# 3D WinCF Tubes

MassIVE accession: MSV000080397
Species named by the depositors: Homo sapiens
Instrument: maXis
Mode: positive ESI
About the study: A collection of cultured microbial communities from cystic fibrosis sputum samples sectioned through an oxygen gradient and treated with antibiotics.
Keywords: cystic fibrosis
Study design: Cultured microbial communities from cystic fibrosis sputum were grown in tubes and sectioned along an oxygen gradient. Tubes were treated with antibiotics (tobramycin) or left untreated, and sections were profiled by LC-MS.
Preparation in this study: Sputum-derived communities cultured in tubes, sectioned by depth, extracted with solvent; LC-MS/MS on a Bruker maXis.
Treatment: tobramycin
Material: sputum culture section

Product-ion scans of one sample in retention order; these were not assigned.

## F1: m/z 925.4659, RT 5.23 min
(922.017 1000) / (923.005 386) / (922.142 129) / (181.083 116) / (880.901 108) / (922.205 108) / (448.182 99) / (708.766 99) / (247.946 97) / (870.588 95) / (862.046 93) / (838.966 92) / (877.111 92) / (162.012 90) / (817.888 90) / (545.950 88) / (757.728 88) / (745.993 86)

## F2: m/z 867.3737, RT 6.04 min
(453.166 1000) / (454.166 399) / (437.196 308) / (455.171 181) / (456.170 158) / (453.243 111) / (687.051 109) / (328.841 105) / (525.727 103) / (210.010 100) / (457.077 100) / (364.180 97) / (168.037 90) / (438.194 86) / (454.222 86) / (410.172 85) / (543.042 85) / (100.946 83)

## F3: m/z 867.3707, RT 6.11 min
(453.166 1000) / (454.169 270) / (455.171 125) / (437.189 56) / (453.223 24) / (415.215 21) / (457.035 19) / (456.166 18) / (804.001 15) / (119.083 15) / (431.890 15) / (237.160 14) / (453.285 14) / (438.201 14) / (215.247 13) / (451.276 13) / (451.902 13) / (391.774 12)

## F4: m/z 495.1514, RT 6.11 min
(437.191 1000) / (438.199 379) / (437.259 150) / (143.086 136) / (213.146 120) / (228.969 120) / (86.093 118) / (471.196 113) / (136.085 111) / (158.995 107) / (179.076 107) / (184.072 107) / (244.166 103) / (436.837 103) / (431.358 101) / (144.978 91) / (157.024 91) / (193.973 89)

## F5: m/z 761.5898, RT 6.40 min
(184.071 1000) / (128.141 112) / (142.929 102) / (437.190 102) / (594.999 99) / (104.106 98) / (136.066 96) / (482.001 93) / (204.083 91) / (606.948 91) / (587.064 90) / (129.097 88) / (616.250 85) / (237.049 83) / (413.039 80) / (217.132 79) / (216.919 77) / (615.993 76)

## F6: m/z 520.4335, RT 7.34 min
(184.071 1000) / (242.282 946) / (243.285 395) / (124.996 167) / (176.952 91) / (86.093 89) / (123.080 82) / (149.020 80) / (247.245 80) / (278.044 80) / (107.080 79) / (154.110 79) / (204.959 79) / (300.280 78) / (464.309 78) / (239.247 75) / (227.126 74) / (245.149 73)

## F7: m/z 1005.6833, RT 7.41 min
(524.368 1000) / (525.370 253) / (546.351 227) / (526.375 204) / (500.769 120) / (547.356 113) / (105.112 100) / (184.096 87) / (368.159 86) / (483.347 83) / (523.213 83) / (232.135 79) / (526.296 76) / (484.856 74) / (523.677 74) / (1003.673 74) / (450.369 71) / (504.307 70)

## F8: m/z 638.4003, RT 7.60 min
(184.070 1000) / (638.400 225) / (473.239 101) / (299.109 95) / (161.078 90) / (359.966 90) / (484.305 90) / (177.137 87) / (182.109 85) / (86.095 84) / (393.334 83) / (510.271 83) / (176.822 81) / (430.260 81) / (636.436 81) / (135.111 80) / (256.921 78) / (384.061 78)

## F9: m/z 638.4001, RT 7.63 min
(184.071 1000) / (320.250 122) / (138.096 115) / (453.361 113) / (326.973 107) / (188.077 102) / (510.294 97) / (98.029 96) / (124.999 96) / (340.291 96) / (209.100 89) / (104.104 88) / (339.122 88) / (372.120 85) / (233.990 83) / (349.268 83) / (331.337 82) / (506.377 82)

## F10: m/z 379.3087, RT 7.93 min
(379.311 1000) / (182.085 140) / (162.938 70) / (196.092 70) / (184.072 67) / (151.851 64) / (175.074 63) / (195.091 61) / (262.033 61) / (173.010 59) / (333.087 59) / (306.140 57) / (169.079 55) / (183.079 55) / (279.182 52) / (243.096 49) / (265.173 49) / (252.158 48)

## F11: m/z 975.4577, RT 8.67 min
(637.305 1000) / (659.283 412) / (638.305 395) / (660.292 221) / (654.329 189) / (639.310 129) / (337.101 120) / (661.292 85) / (655.326 82) / (659.389 58) / (654.454 54) / (656.341 52) / (337.250 52) / (343.161 50) / (338.200 47) / (213.141 45) / (700.316 44) / (337.298 43)

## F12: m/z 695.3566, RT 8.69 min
(581.244 1000) / (659.283 595) / (184.073 344) / (638.304 242) / (637.310 212) / (660.279 182) / (525.173 169) / (582.237 158) / (157.091 147) / (165.101 139) / (186.071 136) / (293.246 132) / (339.232 132) / (509.226 130) / (190.081 128) / (526.173 128) / (83.045 125) / (495.397 117)

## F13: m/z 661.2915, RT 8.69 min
(659.285 1000) / (162.996 32) / (440.205 24) / (659.382 22) / (587.966 21) / (527.191 20) / (167.038 20) / (659.525 19) / (608.398 19) / (384.147 18) / (551.325 18) / (313.269 17) / (585.252 17) / (375.257 17) / (179.114 16) / (440.443 16) / (546.758 16) / (656.495 16)

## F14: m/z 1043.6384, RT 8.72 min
(407.343 1000) / (408.343 308) / (133.092 168) / (203.796 131) / (404.751 125) / (581.266 125) / (512.205 123) / (889.454 121) / (700.498 115) / (473.322 113) / (691.363 111) / (279.159 109) / (368.392 109) / (266.158 107) / (409.231 103) / (660.289 103) / (717.297 103) / (406.192 99)

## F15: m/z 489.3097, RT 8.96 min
(489.307 1000) / (102.087 196) / (231.119 184) / (81.897 179) / (392.317 162) / (213.063 159) / (313.266 159) / (94.068 150) / (248.146 142) / (251.055 133) / (361.182 133) / (186.092 130) / (487.411 130) / (235.128 126) / (200.045 118) / (232.168 118) / (356.137 118) / (136.039 114)

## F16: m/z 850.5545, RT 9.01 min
(184.074 1000) / (782.564 283) / (146.979 250) / (723.489 218) / (783.574 183) / (661.599 178) / (784.573 175) / (478.329 173) / (185.078 164) / (795.599 161) / (661.628 159) / (792.588 145) / (794.596 141) / (795.470 129) / (848.582 126) / (113.099 120) / (283.019 120) / (228.200 119)

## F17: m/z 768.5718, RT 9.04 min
(184.071 1000) / (709.530 223) / (629.474 185) / (185.074 161) / (577.513 158) / (186.075 153) / (194.994 153) / (629.546 152) / (725.517 143) / (561.516 131) / (627.531 131) / (628.521 125) / (611.458 124) / (599.522 118) / (341.299 115) / (630.543 111) / (625.522 109) / (146.979 107)

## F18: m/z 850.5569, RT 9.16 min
(184.072 1000) / (551.508 261) / (782.563 243) / (661.609 239) / (783.568 204) / (792.583 199) / (599.507 197) / (185.078 181) / (578.529 173) / (723.513 162) / (227.126 133) / (791.559 131) / (164.021 124) / (504.342 124) / (662.616 122) / (95.091 119) / (794.591 119) / (477.154 117)

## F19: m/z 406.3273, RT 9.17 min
(184.073 1000) / (264.266 700) / (223.011 194) / (140.066 173) / (208.133 169) / (104.118 164) / (81.068 159) / (264.303 155) / (244.164 150) / (95.081 131) / (123.082 131) / (183.978 131) / (347.699 131) / (306.141 124) / (389.352 124) / (265.271 122) / (296.976 122) / (353.166 122)

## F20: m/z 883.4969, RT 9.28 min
(305.981 1000) / (521.383 328) / (184.073 325) / (603.537 294) / (883.488 294) / (146.978 258) / (465.432 219) / (881.598 219) / (880.555 214) / (600.551 206) / (625.531 206) / (756.556 206) / (267.998 172) / (605.542 172) / (242.926 169) / (604.539 169) / (845.516 167) / (151.146 161)

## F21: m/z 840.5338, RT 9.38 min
(184.072 1000) / (146.977 196) / (782.579 163) / (185.071 99) / (778.605 88) / (723.484 78) / (784.569 72) / (840.529 72) / (159.086 69) / (838.623 67) / (86.098 65) / (121.099 62) / (837.605 61) / (107.861 60) / (718.555 60) / (520.917 59) / (215.178 58) / (599.503 57)

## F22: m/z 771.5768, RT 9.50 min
(184.071 1000) / (629.551 208) / (627.531 143) / (761.590 137) / (768.555 136) / (769.565 134) / (723.524 130) / (195.002 127) / (760.575 113) / (762.586 102) / (617.510 99) / (624.490 96) / (346.180 93) / (599.497 93) / (768.498 93) / (757.587 92) / (86.093 86) / (486.241 86)

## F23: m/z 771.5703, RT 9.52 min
(184.071 1000) / (771.562 204) / (760.580 167) / (768.570 156) / (629.536 155) / (630.556 152) / (633.582 141) / (632.509 119) / (185.073 111) / (53.972 99) / (761.587 99) / (195.002 97) / (757.561 97) / (631.556 92) / (756.549 92) / (627.520 86) / (628.530 83) / (632.564 81)

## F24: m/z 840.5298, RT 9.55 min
(184.071 1000) / (782.561 256) / (784.578 166) / (656.577 126) / (124.996 122) / (723.503 112) / (146.978 105) / (599.508 102) / (132.101 94) / (107.086 91) / (782.500 91) / (657.581 82) / (778.602 81) / (87.041 80) / (783.563 77) / (261.177 76) / (621.567 76) / (125.130 75)

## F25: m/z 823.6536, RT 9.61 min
(423.319 1000) / (184.070 575) / (424.327 207) / (441.336 199) / (274.970 171) / (425.334 145) / (766.568 145) / (763.503 136) / (821.607 130) / (642.563 129) / (641.503 115) / (766.493 115) / (408.282 106) / (563.545 97) / (809.631 97) / (639.470 96) / (639.505 96) / (678.564 95)

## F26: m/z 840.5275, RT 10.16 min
(184.071 1000) / (782.572 402) / (723.514 160) / (603.531 134) / (783.579 117) / (216.167 114) / (81.029 112) / (837.637 111) / (725.561 109) / (364.306 107) / (577.500 104) / (207.992 101) / (656.470 101) / (140.087 99) / (643.682 99) / (782.704 96) / (178.115 94) / (836.615 94)

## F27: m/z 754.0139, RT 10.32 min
(184.071 1000) / (203.122 287) / (200.121 241) / (573.502 166) / (313.273 159) / (291.215 156) / (77.044 142) / (314.221 138) / (452.283 137) / (615.494 132) / (725.567 128) / (131.034 123) / (124.999 121) / (185.072 120) / (229.147 116) / (261.162 116) / (451.341 116) / (579.499 116)

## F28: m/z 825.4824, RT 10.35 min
(184.070 1000) / (305.975 688) / (306.978 188) / (823.510 165) / (823.549 136) / (185.070 132) / (470.200 127) / (175.127 123) / (143.074 120) / (599.494 120) / (303.984 118) / (510.389 114) / (105.061 112) / (510.430 105) / (95.085 103) / (641.626 103) / (512.389 100) / (555.102 100)

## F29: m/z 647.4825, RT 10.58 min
(647.483 1000) / (264.259 295) / (645.461 274) / (335.222 215) / (391.241 194) / (111.089 173) / (134.103 173) / (237.218 152) / (242.297 150) / (101.059 139) / (597.461 139) / (645.614 139) / (180.107 137) / (245.142 137) / (175.137 129) / (143.117 127) / (644.598 127) / (369.258 124)

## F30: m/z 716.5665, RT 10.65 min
(264.266 1000) / (184.071 348) / (265.267 224) / (519.495 215) / (518.495 211) / (536.507 184) / (520.504 183) / (537.518 161) / (283.271 137) / (252.265 134) / (506.495 124) / (310.920 117) / (179.090 111) / (259.891 106) / (272.260 100) / (124.833 93) / (605.552 93) / (97.099 91)

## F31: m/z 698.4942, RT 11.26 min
(119.083 1000) / (264.266 226) / (101.068 218) / (112.053 146) / (694.642 140) / (117.066 136) / (120.086 136) / (333.211 136) / (336.689 136) / (681.481 136) / (222.154 132) / (429.417 130) / (579.519 130) / (130.059 128) / (337.938 126) / (479.301 124) / (199.116 122) / (75.100 120)

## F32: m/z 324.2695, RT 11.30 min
(324.270 1000) / (99.012 234) / (112.018 157) / (235.073 102) / (170.081 95) / (116.924 89) / (240.114 73) / (272.103 73) / (106.060 72) / (149.022 72) / (154.068 70) / (228.079 69) / (100.016 68) / (238.153 63) / (253.166 62) / (121.946 60) / (210.131 56) / (187.113 49)

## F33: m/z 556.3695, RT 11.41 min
(131.043 1000) / (326.316 987) / (322.346 790) / (185.129 776) / (224.191 776) / (295.163 763) / (151.117 750) / (283.260 724) / (429.301 724) / (152.153 710) / (453.786 710) / (540.443 710) / (162.051 697) / (281.266 684) / (190.114 671) / (159.114 658) / (214.989 658) / (262.867 658)

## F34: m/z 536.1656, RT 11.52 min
(299.062 1000) / (282.277 621) / (299.304 474) / (415.039 349) / (149.040 223) / (262.254 221) / (281.048 221) / (359.026 201) / (281.294 182) / (301.058 179) / (503.109 177) / (417.048 167) / (239.097 151) / (167.052 144) / (147.064 141) / (283.286 130) / (534.454 125) / (297.084 121)

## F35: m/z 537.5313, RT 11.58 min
(282.276 1000) / (283.284 405) / (281.301 314) / (299.061 307) / (262.248 258) / (147.060 227) / (281.049 215) / (180.137 201) / (427.218 187) / (297.070 173) / (117.068 169) / (299.302 150) / (149.039 148) / (221.074 148) / (280.259 145) / (247.914 141) / (283.061 141) / (305.156 141)

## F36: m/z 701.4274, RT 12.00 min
(184.072 1000) / (645.368 651) / (646.370 312) / (647.372 245) / (567.341 157) / (416.254 141) / (99.073 139) / (175.862 135) / (634.476 131) / (187.138 129) / (87.042 127) / (105.063 122) / (497.285 122) / (255.150 120) / (625.380 120) / (646.424 118) / (101.094 116) / (349.841 116)

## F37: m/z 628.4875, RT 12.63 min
(560.501 1000) / (561.502 363) / (560.607 122) / (561.609 110) / (560.566 91) / (459.678 83) / (329.293 82) / (562.524 81) / (626.321 76) / (201.107 74) / (95.081 73) / (242.279 71) / (563.504 68) / (626.662 68) / (265.182 65) / (267.038 65) / (314.270 63) / (355.291 63)

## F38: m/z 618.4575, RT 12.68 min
(560.496 1000) / (561.502 190) / (616.589 172) / (562.509 168) / (560.592 116) / (601.500 114) / (95.093 111) / (283.011 107) / (121.063 105) / (561.370 103) / (87.043 101) / (224.115 92) / (542.434 92) / (280.255 85) / (518.544 85) / (216.921 83) / (241.103 83) / (561.598 82)

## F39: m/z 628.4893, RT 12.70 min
(560.501 1000) / (561.503 511) / (562.513 129) / (560.592 47) / (563.514 44) / (299.269 42) / (507.386 40) / (123.093 37) / (558.476 36) / (121.103 35) / (559.454 35) / (560.719 35) / (625.894 35) / (165.161 34) / (532.717 34) / (256.063 34) / (111.117 32) / (561.313 32)

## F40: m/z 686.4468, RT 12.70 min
(560.502 1000) / (561.507 388) / (319.225 230) / (147.052 175) / (283.264 173) / (340.289 166) / (370.403 153) / (376.454 149) / (317.217 146) / (95.080 144) / (167.119 144) / (560.155 139) / (149.052 132) / (560.635 125) / (562.498 120) / (359.018 117) / (480.387 117) / (467.400 115)

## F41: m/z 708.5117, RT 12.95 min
(607.393 1000) / (551.330 576) / (663.455 572) / (552.332 498) / (664.455 458) / (608.399 406) / (495.263 323) / (496.272 203) / (609.412 164) / (553.326 157) / (663.539 150) / (184.074 145) / (607.477 130) / (345.985 104) / (363.192 102) / (525.737 101) / (332.098 95) / (495.342 90)

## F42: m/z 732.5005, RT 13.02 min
(687.440 1000) / (688.438 507) / (184.070 419) / (689.458 195) / (608.393 155) / (205.099 148) / (206.890 144) / (433.989 141) / (575.296 139) / (338.278 132) / (55.953 130) / (145.084 128) / (261.161 126) / (236.038 121) / (312.875 121) / (133.081 119) / (279.226 119) / (367.253 119)

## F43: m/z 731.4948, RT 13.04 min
(686.437 1000) / (687.437 822) / (688.449 216) / (184.071 148) / (663.466 75) / (685.426 73) / (216.925 64) / (686.828 61) / (87.046 60) / (686.580 60) / (689.449 60) / (235.922 57) / (173.144 54) / (293.201 52) / (589.524 52) / (133.083 51) / (151.144 51) / (465.093 51)

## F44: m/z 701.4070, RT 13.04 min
(184.071 1000) / (253.796 155) / (226.943 133) / (86.095 98) / (439.872 87) / (698.605 87) / (701.409 87) / (205.195 85) / (80.945 81) / (407.298 81) / (362.983 75) / (430.929 74) / (185.074 73) / (283.256 70) / (355.091 69) / (596.665 69) / (305.149 67) / (699.606 67)

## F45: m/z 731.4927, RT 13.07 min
(686.437 1000) / (687.440 927) / (184.071 485) / (688.443 195) / (495.260 107) / (245.233 90) / (185.088 79) / (598.026 78) / (200.946 74) / (727.506 72) / (689.449 70) / (298.979 67) / (249.130 65) / (474.322 65) / (185.150 64) / (727.467 64) / (205.112 63) / (655.833 63)
